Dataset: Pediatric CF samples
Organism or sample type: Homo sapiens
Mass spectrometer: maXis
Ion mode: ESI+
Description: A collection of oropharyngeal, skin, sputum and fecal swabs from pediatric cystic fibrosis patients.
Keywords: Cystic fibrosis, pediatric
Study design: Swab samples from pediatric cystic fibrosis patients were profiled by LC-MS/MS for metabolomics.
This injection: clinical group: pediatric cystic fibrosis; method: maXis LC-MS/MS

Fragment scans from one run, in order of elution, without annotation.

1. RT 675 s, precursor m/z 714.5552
#M/Z	RA
187.0905	5
187.1436	6
233.0711	5
283.2570	6
284.2589	5
307.2624	10
323.2575	20
414.2958	5
431.2739	5
714.5527	100

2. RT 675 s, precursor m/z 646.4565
#M/Z	RA
233.1759	35
337.1091	74
389.2489	52
447.2978	44
505.3310	60
563.3699	46
621.4162	38
643.4861	100
644.4761	37
644.5134	39

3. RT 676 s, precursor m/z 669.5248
#M/Z	RA
227.1995	7
323.2607	6
325.1958	11
365.1343	17
383.2201	6
387.2426	8
599.4647	5
667.4925	7
667.5461	5
669.5244	100

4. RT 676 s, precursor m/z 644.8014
#M/Z	RA
115.0721	43
117.0865	100
175.1293	68
233.1716	100
309.2765	36
387.2325	40
389.2586	46
447.2888	41
505.3242	43
621.4209	42

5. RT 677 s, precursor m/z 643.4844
#M/Z	RA
115.0715	29
117.0856	56
157.1186	32
175.1292	47
438.2845	23
447.2918	56
505.3288	47
621.4126	26
640.5528	34
643.4843	100

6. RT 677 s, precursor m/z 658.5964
#M/Z	RA
283.2659	9
309.2761	100
310.2862	23
311.2903	23
345.2014	9
361.2294	8
373.2388	6
623.4684	8
655.4978	12
656.4913	10

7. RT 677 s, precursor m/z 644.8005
#M/Z	RA
117.0865	100
157.1188	32
175.1303	74
233.1701	57
389.2531	31
409.2697	49
445.2776	31
563.3708	36
621.4123	25
622.4150	26

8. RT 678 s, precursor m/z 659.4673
#M/Z	RA
307.2569	5
309.2772	100
310.2765	15
311.2924	15
375.2142	10
389.2305	6
656.5010	9
657.4458	7
657.5057	9
659.4633	47

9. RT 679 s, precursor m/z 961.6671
#M/Z	RA
215.1456	22
233.1691	18
331.2244	22
679.4562	21
958.1809	61
958.6904	100
959.1819	52
959.6812	56
960.1589	40
961.6702	77

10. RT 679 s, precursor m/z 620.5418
#M/Z	RA
173.1206	3
209.0786	5
227.1976	100
228.2009	15
255.2265	5
307.1832	8
319.1825	5
351.2203	4
355.2746	3
617.4680	6

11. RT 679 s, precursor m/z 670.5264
#M/Z	RA
307.2616	6
323.2520	7
325.1962	11
326.1992	6
365.1319	16
366.1353	11
383.2122	7
387.2426	9
667.4998	11
670.5279	100

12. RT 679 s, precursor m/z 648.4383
#M/Z	RA
117.0869	9
337.1025	100
338.1063	15
389.2441	11
447.2944	12
505.3393	11
563.3712	8
621.4131	12
645.4775	8
648.4374	22

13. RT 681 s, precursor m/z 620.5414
#M/Z	RA
210.1088	3
211.0898	5
227.1974	100
228.1987	16
283.2657	4
303.2238	3
307.1836	12
319.1800	4
355.2814	4
367.2158	4

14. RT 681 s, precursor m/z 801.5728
#M/Z	RA
117.0885	35
175.1299	77
184.0688	28
186.1190	30
233.1708	30
273.1823	26
447.2961	23
798.6369	24
799.5731	46
801.5768	100

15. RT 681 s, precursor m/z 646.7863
#M/Z	RA
117.0860	90
175.1292	83
186.1189	46
233.1713	95
337.1012	87
389.2505	84
447.2900	100
505.3320	76
563.3749	81
621.4183	77

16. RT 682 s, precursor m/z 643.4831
#M/Z	RA
117.0865	69
157.1188	43
175.1302	77
233.1710	100
389.2485	53
447.2903	63
505.3261	48
563.3732	42
621.4144	81
643.4738	41

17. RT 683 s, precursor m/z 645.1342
#M/Z	RA
115.0707	52
117.0863	100
175.1293	89
186.1191	54
233.1702	81
389.2463	77
447.2893	94
505.3302	84
563.3727	60
621.4173	53

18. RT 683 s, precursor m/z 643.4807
#M/Z	RA
117.0869	71
157.1192	38
175.1287	100
186.1192	47
233.1725	83
389.2498	51
447.2912	68
505.3329	72
563.3705	44
621.4155	38

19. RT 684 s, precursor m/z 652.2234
#M/Z	RA
337.1017	100
338.1064	23
339.1086	4
395.2555	2
648.4340	12
648.7736	12
649.0986	9
649.4424	5

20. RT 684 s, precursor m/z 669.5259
#M/Z	RA
227.2033	4
228.2026	7
325.1935	8
343.2185	5
365.1368	10
387.2497	5
389.2308	4
600.4719	4
667.4875	6
669.5247	100

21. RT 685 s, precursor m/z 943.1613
#M/Z	RA
99.0762	24
117.0872	43
159.1359	31
175.1304	55
233.1721	67
470.3275	25
939.6890	26
940.6926	57
941.1740	30
943.1570	100

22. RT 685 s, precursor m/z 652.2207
#M/Z	RA
337.1024	100
338.1060	19
339.1105	3
648.0942	2
648.4443	6
648.7750	10
649.1139	8
649.4513	4
649.5250	3

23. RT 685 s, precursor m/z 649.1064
#M/Z	RA
337.1017	100
338.1078	12
389.2491	14
409.2657	11
438.2857	9
447.2918	15
505.3282	10
563.3780	11
621.4204	11
649.1063	14

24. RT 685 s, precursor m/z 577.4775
#M/Z	RA
165.0872	13
183.0979	16
227.1978	100
228.1997	11
261.1066	9
337.1006	20
365.1407	10
575.4083	9
575.4608	27
577.4708	30

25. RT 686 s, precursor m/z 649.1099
#M/Z	RA
186.1189	12
337.1027	100
338.1084	16
389.2504	19
438.2890	15
447.2919	21
505.3333	14
563.3792	15
621.4172	16
649.1105	22

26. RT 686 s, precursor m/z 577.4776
#M/Z	RA
133.0988	11
183.0994	17
227.1958	100
228.2026	16
321.2342	11
337.1037	19
365.1345	15
575.4166	19
575.4601	24
577.4737	26

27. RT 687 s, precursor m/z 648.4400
#M/Z	RA
186.1206	39
233.1721	30
337.1031	100
389.2480	36
447.2927	44
467.3068	25
505.3352	37
563.3735	41
621.4166	35
648.4413	96

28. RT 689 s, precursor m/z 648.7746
#M/Z	RA
175.1292	19
233.1710	19
337.1026	100
389.2477	29
409.2645	19
447.2925	41
505.3333	21
563.3760	23
621.4186	25
648.7757	44

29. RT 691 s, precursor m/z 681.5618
#M/Z	RA
283.2655	6
284.2597	3
337.1013	39
338.1072	7
361.2326	4
365.1342	80
366.1366	28
401.2306	4
679.5415	10
681.5629	100

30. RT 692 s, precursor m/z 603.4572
#M/Z	RA
144.0935	5
317.1670	10
319.1846	100
320.1844	16
321.2391	14
323.2539	15
365.1356	11
366.1345	8
601.4478	12
603.4517	40

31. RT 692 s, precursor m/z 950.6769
#M/Z	RA
99.0763	41
115.0715	49
117.0865	43
157.1183	45
159.1348	41
175.1307	100
233.1711	57
291.2246	52
407.2989	36
465.3384	33

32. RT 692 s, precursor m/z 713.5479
#M/Z	RA
233.0724	11
429.2534	32
431.2824	11
643.4660	16
648.4471	12
710.5679	15
710.6037	22
711.5229	18
711.5688	22
713.5466	100

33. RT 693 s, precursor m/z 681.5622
#M/Z	RA
283.2630	5
284.2619	6
337.1012	32
338.1035	8
365.1338	59
366.1364	16
367.1402	3
401.2274	3
679.5460	4
681.5646	100

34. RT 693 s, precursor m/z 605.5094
#M/Z	RA
119.0826	7
261.1118	9
319.1844	51
321.2438	17
323.2524	39
347.2143	8
365.1340	16
603.4379	20
603.4933	17
605.5068	100

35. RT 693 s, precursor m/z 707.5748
#M/Z	RA
227.1994	26
228.2028	6
311.2886	9
312.2914	7
365.1328	100
366.1387	17
367.1411	5
704.5053	7
705.5230	9
707.5788	75

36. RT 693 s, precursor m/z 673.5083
#M/Z	RA
283.2610	100
284.2607	6
309.2767	8
361.2348	6
387.2443	9
389.2312	10
648.7689	8
670.5314	14
671.5135	5
671.5449	6

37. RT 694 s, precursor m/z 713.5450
#M/Z	RA
121.0994	8
309.2727	9
318.2057	10
403.2420	11
709.5741	8
710.5941	10
711.4754	12
711.5643	16
711.6182	9
713.5470	100

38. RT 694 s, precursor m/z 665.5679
#M/Z	RA
227.1963	39
312.2986	4
325.1971	12
345.2336	6
365.1331	18
599.4441	4
599.4678	4
662.5140	5
663.5502	100
665.5641	21

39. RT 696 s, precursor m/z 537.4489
#M/Z	RA
165.0846	10
250.2471	22
254.9532	7
262.2494	47
280.2617	9
281.2640	9
282.2731	9
325.1952	10
333.2138	9
537.4510	100

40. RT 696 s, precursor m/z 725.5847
#M/Z	RA
227.1967	12
261.1045	10
261.1819	10
339.2843	9
365.1266	12
496.3268	11
674.5754	9
722.5164	12
723.5696	22
725.5928	100

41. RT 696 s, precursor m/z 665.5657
#M/Z	RA
115.0723	5
227.1982	29
228.2015	11
325.1961	13
365.1351	20
447.2912	5
621.4166	5
648.4623	5
663.5530	100
665.5646	28

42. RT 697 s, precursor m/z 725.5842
#M/Z	RA
193.0803	10
283.2599	11
284.2680	12
337.1056	8
337.2672	21
377.2281	7
721.6078	9
723.5028	9
723.5720	19
725.5893	100

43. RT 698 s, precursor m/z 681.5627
#M/Z	RA
145.0965	4
337.1020	61
338.1040	7
361.2391	5
365.1331	100
366.1371	27
367.1397	3
401.2289	4
679.5476	7
681.5604	86

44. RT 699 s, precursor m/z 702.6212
#M/Z	RA
158.9605	8
184.0700	9
309.2766	100
310.2797	21
311.2927	25
337.2716	17
365.1355	31
645.3790	5
700.5597	5
702.6214	6

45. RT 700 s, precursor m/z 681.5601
#M/Z	RA
151.1097	3
267.1617	3
337.1022	44
338.1100	10
361.2390	4
365.1333	100
366.1370	34
401.2277	10
679.5472	11
681.5602	72

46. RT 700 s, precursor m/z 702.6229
#M/Z	RA
153.1241	5
309.2764	100
310.2796	28
311.2879	16
337.2675	14
338.2758	5
361.2335	5
365.1300	9
645.3619	15
699.5462	8

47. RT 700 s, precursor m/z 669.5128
#M/Z	RA
325.1931	40
365.1371	63
366.1375	34
385.2313	70
648.4391	67
667.1183	23
667.4516	65
667.5031	27
667.7841	58
669.5228	100

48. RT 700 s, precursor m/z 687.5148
#M/Z	RA
117.0869	9
233.1656	9
283.2555	12
401.2270	100
402.2334	40
403.2412	31
404.2569	8
684.5493	17
685.5001	69
687.5155	49

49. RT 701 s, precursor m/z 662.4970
#M/Z	RA
117.0863	71
175.1280	100
215.1472	40
227.1995	62
233.1705	52
309.2718	64
310.2789	66
311.2906	88
621.4320	47
659.4919	59

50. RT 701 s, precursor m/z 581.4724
#M/Z	RA
135.1175	2
139.1079	2
163.1438	2
192.1006	2
228.1970	3
337.0975	3
413.3629	2
513.3920	2
579.4918	17
581.4747	100

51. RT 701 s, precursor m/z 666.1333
#M/Z	RA
227.1965	30
233.1717	25
244.1624	21
325.1931	34
365.1321	37
447.2863	21
505.3282	27
621.4117	20
663.5496	100
664.5624	69

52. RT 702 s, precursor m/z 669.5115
#M/Z	RA
325.1957	46
365.1341	96
366.1358	28
385.2328	93
386.2346	24
389.2442	27
667.1155	57
667.4625	70
667.7815	100
669.5199	91

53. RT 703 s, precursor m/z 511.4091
#M/Z	RA
105.0709	9
227.1379	100
228.1435	19
259.0392	5
307.2523	8
312.2619	5
337.0991	9
508.5581	8
509.4837	5
511.4074	55

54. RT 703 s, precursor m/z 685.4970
#M/Z	RA
244.1386	5
345.2315	6
401.2255	100
402.2365	17
403.2448	26
681.5605	8
682.5637	28
683.4838	11
683.5505	20
685.4890	62

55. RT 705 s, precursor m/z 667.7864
#M/Z	RA
157.1192	36
175.1283	42
186.1177	35
365.1344	78
389.2474	66
447.2914	72
621.4100	39
664.5507	61
665.5613	74
667.7780	100

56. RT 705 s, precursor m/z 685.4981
#M/Z	RA
363.2740	17
401.2255	100
402.2272	36
403.2490	63
404.2538	16
501.3818	16
681.5661	20
682.5626	47
683.5522	53
685.5076	45

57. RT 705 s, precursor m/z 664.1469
#M/Z	RA
117.0868	75
157.1176	64
175.1295	83
233.1725	92
291.2164	43
389.2535	50
445.2719	46
447.2895	100
505.3314	76
563.3774	61

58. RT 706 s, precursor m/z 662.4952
#M/Z	RA
115.0719	33
117.0860	50
175.1294	100
186.1169	30
233.1689	68
311.2964	35
389.2448	42
447.2885	61
505.3393	32
621.4177	36

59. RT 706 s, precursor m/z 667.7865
#M/Z	RA
117.0863	37
365.1315	46
389.2502	29
447.2904	49
467.3073	30
505.3293	31
563.3749	36
621.4148	39
665.5612	50
667.7813	100

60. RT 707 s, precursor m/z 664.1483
#M/Z	RA
117.0863	76
175.1284	80
233.1722	100
291.2176	44
389.2466	40
445.2776	39
447.2903	81
505.3310	52
563.3749	43
621.4114	51

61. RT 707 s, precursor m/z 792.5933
#M/Z	RA
115.0670	9
133.0821	5
166.1340	8
175.1223	7
184.0658	9
237.1440	6
309.2716	5
789.6108	6
790.5676	8
792.5879	100

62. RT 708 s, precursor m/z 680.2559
#M/Z	RA
185.1305	3
283.2595	16
284.2684	7
337.1035	35
338.1096	13
365.1338	100
366.1377	22
367.1374	4
676.5178	2
677.5066	3

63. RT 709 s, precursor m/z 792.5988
#M/Z	RA
151.1066	7
162.1842	6
233.1673	6
283.2686	6
309.2772	7
311.2979	6
718.4885	6
789.5975	7
790.6503	7
792.5953	100

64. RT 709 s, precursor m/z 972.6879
#M/Z	RA
175.1316	24
215.1651	17
230.1416	16
233.1718	34
287.1813	31
444.8375	15
969.6944	21
970.2076	29
970.7130	44
972.6899	100

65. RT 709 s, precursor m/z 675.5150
#M/Z	RA
227.1956	7
283.2635	51
284.2714	6
325.2785	6
337.1005	42
365.1349	100
366.1401	6
389.2303	17
673.5126	11
675.5186	35

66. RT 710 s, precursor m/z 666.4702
#M/Z	RA
117.0876	51
175.1310	100
233.1738	81
389.2533	69
447.2893	58
505.3354	70
563.3729	74
621.4153	69
663.5521	91
664.5549	55

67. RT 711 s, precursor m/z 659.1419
#M/Z	RA
115.0716	21
117.0863	34
157.1202	22
175.1301	37
233.1722	48
309.2756	100
310.2796	21
311.2913	24
389.2495	20
657.5108	32

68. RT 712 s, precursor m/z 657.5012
#M/Z	RA
117.0854	21
157.1217	13
175.1290	19
251.1845	16
309.2755	100
310.2821	13
311.2888	12
505.3384	13
655.5145	23
657.4998	25

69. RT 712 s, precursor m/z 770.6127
#M/Z	RA
184.0720	42
262.2520	100
263.2505	33
564.5629	13
572.5359	21
590.5402	17
699.4914	25
700.4887	15
701.4922	25
767.5914	23

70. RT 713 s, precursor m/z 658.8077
#M/Z	RA
115.0707	21
117.0862	30
157.1193	27
175.1314	17
233.1730	44
291.2170	18
309.2765	100
311.2925	26
389.2544	17
447.2964	20

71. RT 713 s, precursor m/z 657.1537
#M/Z	RA
157.1198	12
175.1304	15
233.1712	19
291.2103	19
309.2766	100
310.2829	11
311.2891	16
337.0936	12
563.3771	14
655.5096	16

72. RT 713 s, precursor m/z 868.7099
#M/Z	RA
233.1511	6
237.1477	7
255.2313	100
256.2353	12
283.2696	11
299.1964	6
306.2446	6
418.2884	6
866.6563	24
868.7045	22

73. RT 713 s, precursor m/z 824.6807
#M/Z	RA
117.0854	15
177.1171	15
255.2282	100
256.2358	23
283.2650	26
337.1169	18
338.1037	21
699.5079	14
821.6313	14
824.6778	37

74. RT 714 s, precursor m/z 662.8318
#M/Z	RA
117.0880	52
175.1299	100
186.1210	54
215.1411	38
233.1716	94
389.2500	56
447.2888	78
505.3334	76
563.3739	67
621.4185	62

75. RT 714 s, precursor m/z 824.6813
#M/Z	RA
133.0812	10
167.0983	8
184.0685	10
255.2305	100
256.2355	15
337.1006	11
687.3799	8
822.5813	9
822.6226	8
824.6749	28

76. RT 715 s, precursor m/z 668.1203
#M/Z	RA
175.1300	37
186.1195	46
215.1417	41
389.2490	58
438.2855	61
447.2926	53
505.3336	40
563.3721	38
621.4177	45
668.1216	100

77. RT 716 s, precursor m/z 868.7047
#M/Z	RA
227.1373	12
255.2304	100
256.2341	32
283.2585	15
735.2248	10
744.4944	10
864.6000	10
865.6758	12
866.6614	19
868.7092	41

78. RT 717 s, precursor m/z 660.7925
#M/Z	RA
115.0710	31
117.0864	89
175.1291	100
233.1712	70
291.2131	32
309.2766	46
447.2911	50
505.3331	48
563.3759	42
621.4142	35

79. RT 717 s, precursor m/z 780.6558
#M/Z	RA
184.0715	27
187.1475	6
255.2276	100
256.2305	16
283.2583	14
297.2832	7
298.9698	6
497.3494	7
777.5924	13
780.6464	18

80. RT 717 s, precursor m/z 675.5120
#M/Z	RA
283.2616	37
284.2615	9
337.1011	51
357.2721	4
361.2285	5
365.1339	100
389.2294	7
673.4967	6
673.5385	7
675.5206	28

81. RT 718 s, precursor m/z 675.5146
#M/Z	RA
283.2611	58
284.2672	6
337.1035	65
338.1041	7
345.2007	10
365.1353	100
451.2657	5
606.4507	7
673.5017	8
675.5163	29

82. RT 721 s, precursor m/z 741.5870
#M/Z	RA
105.0699	12
175.1433	15
226.9533	13
255.2345	13
256.2295	12
397.3811	14
605.4540	32
739.4821	15
739.6016	68
741.5797	100

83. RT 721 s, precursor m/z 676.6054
#M/Z	RA
283.2608	41
284.2615	4
337.1037	49
338.1112	5
361.2348	3
365.1341	100
366.1382	14
673.4832	3
673.5278	3
674.5319	5

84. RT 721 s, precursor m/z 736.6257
#M/Z	RA
226.9464	20
255.2291	100
256.2279	27
283.1747	11
283.2589	58
297.2753	37
363.2593	10
453.2966	11
667.4605	14
699.4865	13

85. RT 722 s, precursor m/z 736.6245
#M/Z	RA
133.0796	13
226.9480	14
255.2324	100
256.2339	54
283.2617	52
284.2687	22
297.2740	24
453.2952	14
454.2838	13
455.3163	15

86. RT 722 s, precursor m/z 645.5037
#M/Z	RA
283.2626	27
293.2201	10
317.1694	17
321.8969	10
337.0990	25
361.2346	100
362.2348	27
447.2932	11
643.4970	20
645.5057	45

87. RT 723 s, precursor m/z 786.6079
#M/Z	RA
184.0693	100
256.2342	18
257.2308	16
445.2251	38
667.7888	18
783.5141	17
783.5835	21
783.6346	21
784.6564	24
786.6043	93

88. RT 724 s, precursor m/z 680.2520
#M/Z	RA
158.9575	3
283.2632	5
284.2595	3
337.1022	41
338.1085	10
365.1328	100
366.1360	30
397.2664	5

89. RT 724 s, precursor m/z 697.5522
#M/Z	RA
255.2294	17
283.2611	14
337.0925	14
383.2223	16
413.2639	14
631.4654	21
632.4665	15
695.5731	100
695.9621	18
697.5557	71

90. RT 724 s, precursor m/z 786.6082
#M/Z	RA
184.0685	100
218.9179	15
307.2503	19
312.3002	15
445.2259	36
503.2879	15
608.7068	15
783.5791	21
784.5689	16
786.6092	93

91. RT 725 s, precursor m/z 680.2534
#M/Z	RA
117.0878	4
226.9466	2
283.2607	5
337.1034	50
338.1052	8
365.1347	100
366.1380	16
367.1405	4
397.2691	2

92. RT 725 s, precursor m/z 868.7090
#M/Z	RA
203.1779	11
255.2317	100
283.1679	13
283.2632	17
284.2597	16
337.0998	15
675.7918	11
864.6147	14
865.6828	12
866.6579	34

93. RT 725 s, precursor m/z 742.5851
#M/Z	RA
158.9597	12
226.9449	17
311.2886	13
319.1832	12
398.2894	18
699.5000	24
738.5749	13
739.6000	68
740.5955	43
742.5870	100

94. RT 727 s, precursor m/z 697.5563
#M/Z	RA
256.2299	11
381.1111	13
383.2231	18
411.2715	14
415.3390	10
631.4620	40
632.4670	10
695.5116	12
695.5767	39
697.5565	100

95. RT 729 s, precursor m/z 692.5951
#M/Z	RA
255.2294	100
256.2364	16
283.2575	25
383.2155	8
404.2490	9
667.4542	37
667.7868	28
668.1253	19
689.5225	21
690.5315	22

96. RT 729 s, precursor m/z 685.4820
#M/Z	RA
115.0688	47
117.0865	86
175.1288	54
233.1717	100
387.2304	43
389.2485	46
505.3338	47
563.3763	46
666.6324	47
679.4562	51

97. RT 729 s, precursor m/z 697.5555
#M/Z	RA
175.1058	12
383.2131	15
385.1946	12
401.2256	9
413.2576	8
631.4749	25
662.6425	8
679.4855	8
695.5773	23
697.5555	100

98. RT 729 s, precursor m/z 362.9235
#M/Z	RA
105.0276	100
125.0917	9
158.9621	25
163.0705	64
164.0775	39
164.1292	10
209.1367	11
243.0958	16
244.1012	10
290.1874	11

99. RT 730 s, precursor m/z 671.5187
#M/Z	RA
387.2489	13
389.2399	7
667.4471	13
667.7883	100
668.1205	55
668.4529	47
668.7877	22
669.1236	9
669.5055	6
671.5255	16

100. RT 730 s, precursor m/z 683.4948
#M/Z	RA
117.0872	47
175.1287	38
233.1768	37
337.1041	61
338.1075	55
365.1330	100
366.1378	90
505.3344	41
679.4545	41
681.5556	76
